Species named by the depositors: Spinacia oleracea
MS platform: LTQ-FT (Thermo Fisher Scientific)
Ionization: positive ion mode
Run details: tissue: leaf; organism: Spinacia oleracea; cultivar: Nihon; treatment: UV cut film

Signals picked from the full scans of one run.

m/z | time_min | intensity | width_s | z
425.262 | 10.94 | 7.9e3 | 14 | -
460.704 | 10.94 | 7.4e3 | 6 | -
210.061 | 11.00 | 2.2e4 | 19 | -
787.153 | 11.00 | 1.8e4 | 32 | 2
552.866 | 11.00 | 1.3e4 | 40 | -
789.796 | 11.00 | 1.2e4 | 59 | -
409.020 | 11.00 | 1.2e4 | 46 | -
394.906 | 11.00 | 9.3e3 | 19 | -
979.180 | 11.00 | 9.1e3 | 16 | 2
230.990 | 11.03 | 2.9e4 | 27 | 1
437.973 | 11.03 | 1.4e4 | 43 | -
883.165 | 11.03 | 1.1e4 | 35 | 2
403.599 | 11.07 | 1.8e4 | 29 | -
906.932 | 11.10 | 1.9e4 | 60 | 1
307.585 | 11.13 | 2.5e4 | 12 | -
789.781 | 11.13 | 1.1e4 | 33 | -
691.092 | 11.16 | 1.3e4 | 15 | -
614.308 | 11.16 | 1.3e4 | 17 | -
552.877 | 11.16 | 1.1e4 | 13 | -
789.817 | 11.16 | 1.0e4 | 15 | -
308.001 | 11.16 | 7.9e3 | 13 | -
907.433 | 11.19 | 1.0e4 | 38 | -
614.272 | 11.19 | 8.9e3 | 17 | -
350.117 | 11.23 | 1.3e4 | 27 | -
460.730 | 11.23 | 7.5e3 | 15 | -
308.082 | 11.26 | 1.4e4 | 9 | 2
394.914 | 11.26 | 8.0e3 | 15 | -
502.616 | 11.26 | 7.6e3 | 20 | -
614.295 | 11.29 | 1.5e4 | 34 | -
921.426 | 11.29 | 7.4e3 | 41 | -
308.081 | 11.32 | 1.2e4 | 49 | -
307.585 | 11.41 | 1.9e4 | 13 | 2
614.281 | 11.41 | 8.7e3 | 19 | -
691.057 | 11.41 | 8.1e3 | 23 | -
614.272 | 11.47 | 8.1e3 | 21 | -
552.864 | 11.50 | 9.0e3 | 26 | -
198.076 | 11.57 | 8.1e3 | 22 | -
249.206 | 11.60 | 8.2e3 | 35 | -
198.076 | 11.60 | 7.7e3 | 20 | -
614.296 | 11.67 | 8.4e3 | 16 | -
502.608 | 11.67 | 7.4e3 | 29 | -
811.919 | 11.77 | 2.5e4 | 93 | -
1139.655 | 11.77 | 1.3e4 | 82 | -
691.058 | 11.81 | 9.4e3 | 8 | -
614.273 | 11.84 | 9.4e3 | 10 | -
552.845 | 11.91 | 8.5e3 | 10 | -
789.770 | 11.91 | 7.6e3 | 14 | -
460.710 | 12.11 | 8.4e3 | 14 | -
350.117 | 12.14 | 1.8e4 | 88 | -
309.998 | 12.14 | 9.0e3 | 65 | -
371.605 | 12.16 | 2.8e4 | 6 | -
789.797 | 12.16 | 2.6e4 | 11 | -
308.583 | 12.16 | 2.5e4 | 4 | -
552.868 | 12.16 | 2.4e4 | 13 | -
394.908 | 12.16 | 2.0e4 | 8 | -
425.286 | 12.16 | 2.0e4 | 10 | -
425.278 | 12.16 | 1.9e4 | 8 | -
394.902 | 12.16 | 1.6e4 | 9 | -
539.583 | 12.16 | 1.1e4 | 10 | -
223.472 | 12.16 | 8.9e3 | 4 | -
215.844 | 12.16 | 8.9e3 | 10 | -
269.793 | 12.16 | 8.5e3 | 8 | -
215.839 | 12.16 | 8.5e3 | 11 | -
344.485 | 12.16 | 7.5e3 | 13 | -
614.280 | 12.19 | 2.9e4 | 10 | -
552.853 | 12.19 | 2.7e4 | 6 | -
394.898 | 12.19 | 2.1e4 | 12 | -
502.594 | 12.19 | 2.0e4 | 10 | -
425.274 | 12.19 | 1.9e4 | 12 | -
460.713 | 12.19 | 1.7e4 | 5 | -
368.571 | 12.19 | 1.2e4 | 10 | -
691.054 | 12.21 | 2.0e4 | 13 | -
614.271 | 12.21 | 1.8e4 | 13 | -
535.189 | 12.21 | 1.8e4 | 5 | -
552.844 | 12.21 | 1.5e4 | 6 | -
394.892 | 12.21 | 1.1e4 | 11 | -
460.704 | 12.21 | 1.0e4 | 11 | -
502.585 | 12.21 | 9.7e3 | 19 | -
425.266 | 12.21 | 9.5e3 | 17 | -
691.042 | 12.24 | 7.6e3 | 29 | -
308.001 | 12.27 | 7.9e3 | 19 | -
385.129 | 12.30 | 7.7e3 | 9 | -
236.184 | 12.36 | 1.2e4 | 25 | -
551.353 | 12.39 | 1.0e4 | 15 | 2
540.613 | 12.43 | 2.2e4 | 28 | 3
245.077 | 12.49 | 2.0e4 | 8 | -
614.275 | 12.53 | 1.2e4 | 8 | -
376.162 | 12.53 | 1.1e4 | 6 | -
535.189 | 12.53 | 7.5e3 | 10 | -
404.924 | 12.56 | 2.4e4 | 6 | -
636.086 | 12.59 | 1.2e4 | 8 | -
691.076 | 12.63 | 1.6e4 | 16 | -
286.104 | 12.63 | 1.3e4 | 14 | -
1382.109 | 12.63 | 1.2e4 | 25 | -
425.288 | 12.63 | 1.0e4 | 8 | -
368.583 | 12.63 | 8.1e3 | 8 | -
614.280 | 12.66 | 1.6e4 | 11 | -
173.129 | 12.66 | 1.4e4 | 13 | -
321.166 | 12.69 | 2.1e4 | 11 | -
552.873 | 12.69 | 1.7e4 | 9 | -
132.102 | 12.69 | 1.5e4 | 7 | -
614.265 | 12.72 | 2.3e4 | 14 | -
173.128 | 12.72 | 2.2e4 | 9 | -
552.840 | 12.72 | 1.9e4 | 14 | -
1232.793 | 12.72 | 1.7e4 | 11 | 1
502.583 | 12.72 | 1.4e4 | 11 | -
460.704 | 12.72 | 1.3e4 | 16 | -
394.888 | 12.72 | 1.2e4 | 9 | -
380.301 | 12.72 | 1.2e4 | 13 | -
425.263 | 12.72 | 1.1e4 | 11 | -
338.254 | 12.72 | 7.9e3 | 7 | -
691.066 | 12.75 | 2.3e4 | 11 | -
394.901 | 12.75 | 1.3e4 | 20 | -
529.226 | 12.75 | 1.2e4 | 15 | -
610.212 | 12.75 | 9.1e3 | 7 | -
359.737 | 12.75 | 7.4e3 | 34 | -
691.056 | 12.78 | 1.9e4 | 11 | -
434.214 | 12.78 | 1.9e4 | 13 | -
614.273 | 12.78 | 1.9e4 | 31 | -
789.778 | 12.78 | 1.6e4 | 29 | -
921.404 | 12.78 | 1.4e4 | 11 | -
425.268 | 12.78 | 8.3e3 | 26 | -
182.081 | 12.81 | 1.8e4 | 5 | -
404.924 | 12.81 | 1.7e4 | 7 | 2
405.175 | 12.81 | 1.6e4 | 11 | -
447.189 | 12.81 | 1.0e4 | 24 | -
540.613 | 12.84 | 2.7e4 | 14 | 3
350.117 | 12.84 | 1.8e4 | 17 | -
394.915 | 12.84 | 1.4e4 | 32 | -
460.737 | 12.84 | 1.1e4 | 8 | -
696.235 | 12.87 | 3.0e4 | 8 | 1
447.390 | 12.87 | 9.2e3 | 19 | -
552.229 | 12.89 | 1.7e4 | 8 | -
812.418 | 12.89 | 8.8e3 | 42 | -
698.251 | 12.92 | 2.3e4 | 8 | -
502.607 | 12.92 | 1.2e4 | 25 | -
691.081 | 12.95 | 2.2e4 | 23 | -
789.802 | 12.95 | 1.8e4 | 39 | -
364.065 | 12.98 | 1.4e4 | 7 | -
610.212 | 12.98 | 1.3e4 | 46 | -
648.272 | 12.98 | 1.0e4 | 5 | -
552.865 | 13.01 | 1.9e4 | 15 | -
394.897 | 13.01 | 1.4e4 | 13 | -
425.271 | 13.01 | 1.2e4 | 12 | -
132.102 | 13.01 | 1.1e4 | 8 | -
502.590 | 13.01 | 1.1e4 | 28 | -
368.573 | 13.01 | 8.6e3 | 33 | -
818.294 | 13.01 | 7.6e3 | 8 | -
502.601 | 13.03 | 2.6e4 | 18 | -
394.903 | 13.03 | 2.5e4 | 18 | -
1105.690 | 13.03 | 2.5e4 | 21 | -
921.420 | 13.03 | 2.4e4 | 19 | -
1382.105 | 13.03 | 2.3e4 | 12 | -
460.716 | 13.03 | 2.2e4 | 13 | -
425.281 | 13.03 | 2.2e4 | 10 | -
380.301 | 13.03 | 1.8e4 | 10 | -
368.577 | 13.03 | 1.7e4 | 8 | -
425.289 | 13.03 | 1.6e4 | 10 | -
269.101 | 13.03 | 1.6e4 | 8 | -
394.909 | 13.03 | 1.5e4 | 25 | -
460.709 | 13.03 | 1.4e4 | 13 | -
1232.792 | 13.03 | 1.4e4 | 10 | 1
460.730 | 13.03 | 1.0e4 | 34 | -
368.585 | 13.03 | 9.3e3 | 34 | -
359.735 | 13.03 | 8.6e3 | 63 | -
173.129 | 13.06 | 2.5e4 | 10 | -
460.721 | 13.06 | 1.4e4 | 22 | -
338.254 | 13.06 | 7.4e3 | 10 | -
612.209 | 13.12 | 1.2e4 | 51 | 1
921.433 | 13.18 | 9.2e3 | 17 | -
541.282 | 13.21 | 1.1e4 | 35 | -
1139.656 | 13.25 | 1.5e4 | 356 | -
410.160 | 13.38 | 2.0e4 | 7 | -
236.184 | 13.38 | 1.1e4 | 29 | -
464.082 | 13.38 | 9.7e3 | 9 | -
298.150 | 13.41 | 1.1e4 | 8 | -
699.161 | 13.44 | 2.1e4 | 10 | -
645.132 | 13.44 | 1.0e4 | 8 | -
324.067 | 13.44 | 8.2e3 | 8 | -
416.119 | 13.47 | 1.7e4 | 12 | 1
551.353 | 13.47 | 9.5e3 | 17 | -
309.998 | 13.50 | 7.6e3 | 39 | -
325.140 | 13.54 | 2.1e4 | 8 | -
344.134 | 13.54 | 1.5e4 | 8 | -
445.516 | 13.54 | 1.2e4 | 8 | -
418.135 | 13.60 | 1.5e4 | 8 | -
734.298 | 13.64 | 1.1e4 | 12 | -
394.911 | 13.64 | 7.5e3 | 47 | -
691.055 | 13.67 | 1.5e4 | 16 | -
469.354 | 13.67 | 1.3e4 | 83 | -
614.270 | 13.67 | 1.0e4 | 16 | -
1105.672 | 13.67 | 1.0e4 | 16 | -
447.991 | 13.67 | 9.7e3 | 12 | -
552.848 | 13.67 | 9.5e3 | 49 | -
425.274 | 13.67 | 7.6e3 | 14 | -
447.792 | 13.70 | 1.2e4 | 19 | -
671.943 | 13.70 | 9.5e3 | 14 | -
425.280 | 13.70 | 9.0e3 | 8 | -
629.400 | 13.70 | 8.6e3 | 16 | -
249.206 | 13.70 | 7.7e3 | 14 | -
236.184 | 13.73 | 1.3e4 | 47 | -
394.171 | 13.73 | 1.0e4 | 12 | -
464.224 | 13.73 | 8.5e3 | 10 | -
538.128 | 13.76 | 2.5e4 | 10 | -
731.132 | 13.76 | 2.3e4 | 10 | -
627.545 | 13.76 | 1.6e4 | 10 | -
614.308 | 13.76 | 1.6e4 | 15 | -
789.813 | 13.76 | 1.4e4 | 15 | -
548.601 | 13.76 | 1.4e4 | 15 | -
552.879 | 13.76 | 1.4e4 | 16 | -
425.292 | 13.76 | 8.6e3 | 17 | -
385.171 | 13.80 | 2.0e4 | 8 | -
240.146 | 13.80 | 1.7e4 | 12 | -
691.088 | 13.80 | 1.5e4 | 33 | -
548.727 | 13.83 | 2.8e4 | 17 | -
447.791 | 13.83 | 1.0e4 | 17 | -
394.919 | 13.83 | 9.2e3 | 14 | -
807.394 | 13.83 | 8.3e3 | 12 | 1
642.010 | 13.83 | 8.0e3 | 8 | -
626.829 | 13.86 | 2.5e4 | 17 | 1
548.978 | 13.86 | 2.3e4 | 15 | -
731.133 | 13.86 | 2.0e4 | 10 | 1
549.103 | 13.86 | 1.3e4 | 16 | -
877.558 | 13.86 | 1.3e4 | 17 | -
627.686 | 13.86 | 1.2e4 | 10 | -
551.854 | 13.86 | 8.2e3 | 52 | -
548.852 | 13.89 | 3.0e4 | 13 | 2
627.402 | 13.89 | 2.8e4 | 13 | -
627.545 | 13.89 | 1.7e4 | 10 | -
447.993 | 13.89 | 1.3e4 | 15 | -
614.296 | 13.89 | 1.3e4 | 31 | -
448.193 | 13.89 | 1.1e4 | 14 | -
877.358 | 13.89 | 1.1e4 | 17 | -
789.770 | 13.89 | 8.0e3 | 21 | -
627.689 | 13.92 | 1.4e4 | 14 | -
559.739 | 13.92 | 1.1e4 | 12 | -
430.192 | 13.96 | 2.9e4 | 8 | -
451.122 | 13.96 | 1.2e4 | 8 | -
921.407 | 13.96 | 9.4e3 | 41 | -
413.166 | 13.96 | 7.6e3 | 8 | -
552.852 | 13.99 | 1.1e4 | 23 | -
502.595 | 13.99 | 8.6e3 | 39 | -
249.206 | 13.99 | 7.4e3 | 23 | -
285.083 | 14.02 | 2.9e4 | 8 | -
478.138 | 14.02 | 1.3e4 | 8 | -
425.275 | 14.06 | 8.6e3 | 20 | -
540.947 | 14.09 | 2.1e4 | 74 | 3
614.287 | 14.12 | 1.5e4 | 16 | -
394.904 | 14.12 | 9.9e3 | 54 | -
425.282 | 14.12 | 8.4e3 | 62 | -
1382.086 | 14.12 | 8.2e3 | 21 | -
168.102 | 14.15 | 1.2e4 | 8 | -
1268.793 | 14.15 | 1.0e4 | 8 | 1
691.066 | 14.19 | 1.5e4 | 41 | -
789.783 | 14.19 | 1.1e4 | 43 | -
1105.679 | 14.22 | 8.9e3 | 37 | -
271.075 | 14.25 | 1.0e4 | 8 | -
614.300 | 14.28 | 1.5e4 | 12 | -
552.872 | 14.28 | 1.4e4 | 12 | -
425.287 | 14.28 | 1.1e4 | 16 | -
502.611 | 14.28 | 1.0e4 | 12 | -
497.116 | 14.31 | 1.1e4 | 14 | -
921.429 | 14.31 | 8.6e3 | 33 | -
286.140 | 14.38 | 1.0e4 | 12 | -
812.420 | 14.38 | 9.1e3 | 124 | -
460.711 | 14.38 | 7.9e3 | 10 | -
614.277 | 14.41 | 1.5e4 | 37 | -
478.138 | 14.45 | 1.1e4 | 8 | -
247.129 | 14.45 | 9.4e3 | 8 | -
308.001 | 14.45 | 8.1e3 | 35 | -
309.997 | 14.45 | 8.0e3 | 12 | -
249.206 | 14.45 | 7.8e3 | 27 | -
691.050 | 14.48 | 1.3e4 | 22 | -
270.155 | 14.48 | 9.0e3 | 8 | -
374.109 | 14.54 | 2.2e4 | 10 | -
350.117 | 14.54 | 1.9e4 | 91 | -
236.184 | 14.54 | 1.3e4 | 20 | -
577.989 | 14.61 | 1.2e4 | 10 | -
552.835 | 14.61 | 8.6e3 | 16 | -
551.353 | 14.64 | 1.2e4 | 78 | -
552.865 | 14.64 | 1.1e4 | 18 | -
460.722 | 14.64 | 7.9e3 | 14 | -
309.998 | 14.67 | 7.4e3 | 14 | -
614.294 | 14.71 | 1.3e4 | 18 | -
664.173 | 14.71 | 1.2e4 | 8 | -
789.795 | 14.71 | 1.1e4 | 21 | -
308.001 | 14.71 | 8.8e3 | 25 | -
1105.699 | 14.71 | 8.0e3 | 18 | -
394.903 | 14.71 | 7.6e3 | 16 | -
394.201 | 14.74 | 9.8e3 | 8 | -
709.848 | 14.77 | 8.2e3 | 10 | -
423.127 | 14.77 | 8.0e3 | 9 | -
385.171 | 14.80 | 3.0e4 | 7 | -
550.250 | 14.80 | 7.3e3 | 13 | -
198.112 | 14.83 | 2.8e4 | 11 | -
552.849 | 14.83 | 1.4e4 | 23 | -
1298.806 | 14.83 | 1.2e4 | 7 | -
239.139 | 14.83 | 1.0e4 | 7 | -
425.269 | 14.83 | 1.0e4 | 9 | -
921.394 | 14.83 | 1.0e4 | 19 | -
1382.062 | 14.83 | 1.0e4 | 25 | -
691.055 | 14.86 | 1.7e4 | 13 | -
614.274 | 14.86 | 1.6e4 | 19 | -
441.181 | 14.86 | 1.3e4 | 7 | -
789.775 | 14.86 | 1.3e4 | 19 | -
502.589 | 14.86 | 1.0e4 | 29 | -
394.894 | 14.86 | 9.6e3 | 13 | -
460.708 | 14.86 | 9.1e3 | 13 | -
350.117 | 14.90 | 1.9e4 | 38 | -
798.578 | 14.90 | 9.4e3 | 15 | -
418.171 | 14.93 | 1.9e4 | 8 | -
614.263 | 14.93 | 1.5e4 | 12 | -
566.154 | 14.96 | 7.9e3 | 11 | -
614.291 | 14.99 | 1.1e4 | 6 | -
731.633 | 15.03 | 8.3e3 | 10 | -
1140.659 | 15.06 | 1.1e4 | 371 | -
789.803 | 15.06 | 8.8e3 | 17 | -
394.909 | 15.06 | 7.4e3 | 15 | -
166.086 | 15.12 | 2.2e4 | 7 | -
207.112 | 15.12 | 2.0e4 | 7 | -
394.901 | 15.12 | 1.1e4 | 7 | -
373.171 | 15.15 | 2.9e4 | 7 | -
690.032 | 15.15 | 2.5e4 | 5 | 1
614.282 | 15.15 | 2.3e4 | 22 | -
552.855 | 15.15 | 1.8e4 | 24 | -
789.786 | 15.15 | 1.8e4 | 11 | -
422.160 | 15.15 | 1.4e4 | 13 | -
502.593 | 15.15 | 1.4e4 | 16 | -
394.897 | 15.15 | 1.2e4 | 15 | -
425.274 | 15.15 | 1.1e4 | 15 | -
460.713 | 15.15 | 1.0e4 | 16 | -
460.195 | 15.18 | 2.1e4 | 7 | -
614.262 | 15.18 | 2.0e4 | 11 | -
394.888 | 15.18 | 1.2e4 | 36 | -
789.760 | 15.18 | 1.2e4 | 26 | -
690.283 | 15.18 | 1.1e4 | 7 | -
368.561 | 15.18 | 7.8e3 | 18 | -
691.055 | 15.21 | 2.2e4 | 16 | -
552.841 | 15.21 | 1.9e4 | 13 | -
1266.776 | 15.21 | 1.8e4 | 9 | 1
789.771 | 15.21 | 1.8e4 | 15 | -
1382.063 | 15.21 | 1.4e4 | 13 | -
502.583 | 15.21 | 1.4e4 | 15 | -
921.394 | 15.21 | 1.2e4 | 15 | -
460.703 | 15.21 | 1.2e4 | 9 | -
1105.660 | 15.21 | 1.2e4 | 24 | -
414.285 | 15.21 | 1.1e4 | 9 | -
425.266 | 15.21 | 1.0e4 | 26 | -
368.569 | 15.21 | 8.4e3 | 18 | -
368.573 | 15.21 | 7.4e3 | 20 | -
651.854 | 15.33 | 2.6e4 | 10 | -
425.279 | 15.33 | 8.5e3 | 21 | -
249.206 | 15.33 | 7.6e3 | 17 | -
651.053 | 15.36 | 2.9e4 | 8 | 1
541.281 | 15.36 | 1.2e4 | 31 | -
394.902 | 15.36 | 8.1e3 | 13 | -
433.128 | 15.36 | 7.4e3 | 30 | -
717.955 | 15.43 | 7.9e3 | 6 | -
236.184 | 15.49 | 1.4e4 | 18 | -
789.803 | 15.59 | 1.2e4 | 14 | -
552.869 | 15.59 | 1.1e4 | 25 | -
381.036 | 15.59 | 7.6e3 | 59 | -
551.353 | 15.62 | 1.0e4 | 27 | -
456.163 | 15.66 | 1.7e4 | 8 | -
637.246 | 15.69 | 2.7e4 | 8 | -
637.046 | 15.69 | 2.6e4 | 8 | -
636.845 | 15.69 | 2.0e4 | 8 | -
637.446 | 15.69 | 1.6e4 | 8 | -
502.588 | 15.69 | 1.0e4 | 16 | -
614.272 | 15.72 | 1.4e4 | 14 | -
691.054 | 15.72 | 1.4e4 | 20 | -
394.897 | 15.72 | 1.0e4 | 28 | -
469.354 | 15.72 | 8.8e3 | 52 | -
921.394 | 15.72 | 8.4e3 | 18 | -
266.233 | 15.72 | 7.9e3 | 12 | -
425.268 | 15.75 | 8.7e3 | 10 | -
516.231 | 15.79 | 8.1e3 | 16 | -
921.413 | 15.82 | 8.7e3 | 30 | -
551.854 | 15.82 | 7.8e3 | 67 | -
313.138 | 15.85 | 1.5e4 | 8 | 3
747.221 | 15.85 | 7.4e3 | 10 | -
746.236 | 15.89 | 2.6e4 | 10 | 1
711.199 | 15.89 | 2.1e4 | 10 | 1
614.283 | 15.89 | 1.5e4 | 16 | -
425.274 | 15.89 | 9.6e3 | 26 | -
502.596 | 15.89 | 9.5e3 | 36 | -
612.230 | 15.92 | 1.6e4 | 8 | -
691.080 | 15.92 | 1.6e4 | 35 | -
614.295 | 15.92 | 1.6e4 | 12 | -
460.725 | 15.92 | 8.1e3 | 24 | -
394.908 | 15.95 | 9.2e3 | 20 | -
730.798 | 15.99 | 1.9e4 | 6 | 2
731.050 | 15.99 | 1.2e4 | 6 | -
691.066 | 16.05 | 1.5e4 | 36 | -
614.284 | 16.05 | 1.4e4 | 10 | -
552.857 | 16.05 | 1.2e4 | 12 | -
394.903 | 16.05 | 8.8e3 | 40 | -
425.281 | 16.05 | 8.6e3 | 45 | -
460.717 | 16.05 | 8.2e3 | 12 | -
308.001 | 16.05 | 7.4e3 | 14 | -
